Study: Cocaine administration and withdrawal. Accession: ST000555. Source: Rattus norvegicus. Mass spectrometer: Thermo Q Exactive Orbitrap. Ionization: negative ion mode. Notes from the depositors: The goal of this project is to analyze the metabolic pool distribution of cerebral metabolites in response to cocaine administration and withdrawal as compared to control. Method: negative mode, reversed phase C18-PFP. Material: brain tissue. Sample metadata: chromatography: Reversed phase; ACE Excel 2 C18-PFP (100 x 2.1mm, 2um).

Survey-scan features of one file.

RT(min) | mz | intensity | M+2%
5.05 | 627.3 | 6.8e3 | -
5.06 | 293.3 | 4.3e4 | -
5.06 | 230.1 | 1.7e4 | -
5.06 | 441.9 | 1.1e4 | -
5.06 | 284.3 | 9.4e3 | -
5.06 | 560.4 | 9.4e3 | -
5.06 | 929.6 | 8.5e3 | -
5.06 | 274.0 | 8.5e3 | -
5.06 | 981.0 | 7.5e3 | -
5.06 | 316.1 | 4.3e4 | -
5.06 | 194.1 | 3.6e4 | -
5.06 | 353.1 | 1.7e4 | -
5.06 | 442.6 | 1.4e4 | -
5.06 | 206.2 | 1.3e4 | -
5.06 | 441.4 | 1.1e4 | -
5.06 | 722.8 | 9.1e3 | -
5.06 | 917.4 | 8.6e3 | -
5.06 | 930.9 | 8.1e3 | -
5.06 | 428.5 | 7.4e3 | -
5.06 | 962.8 | 7.2e3 | -
5.06 | 358.1 | 7.0e3 | -
5.06 | 473.3 | 6.6e3 | -
5.07 | 657.2 | 2.9e4 | -
5.07 | 318.3 | 2.1e4 | -
5.07 | 361.1 | 2.0e4 | -
5.07 | 413.3 | 1.9e4 | -
5.07 | 914.4 | 1.7e4 | -
5.07 | 679.3 | 1.4e4 | -
5.07 | 801.0 | 9.9e3 | -
5.07 | 516.4 | 9.0e3 | -
5.07 | 272.8 | 8.2e3 | -
5.07 | 489.2 | 8.2e3 | -
5.07 | 149.1 | 7.5e3 | -
5.07 | 321.1 | 7.3e3 | -
5.07 | 934.3 | 6.6e3 | -
5.07 | 338.3 | 6.1e3 | -
5.07 | 524.2 | 6.0e3 | -
5.08 | 185.1 | 2.8e4 | -
5.08 | 524.8 | 1.9e4 | -
5.08 | 385.3 | 1.6e4 | -
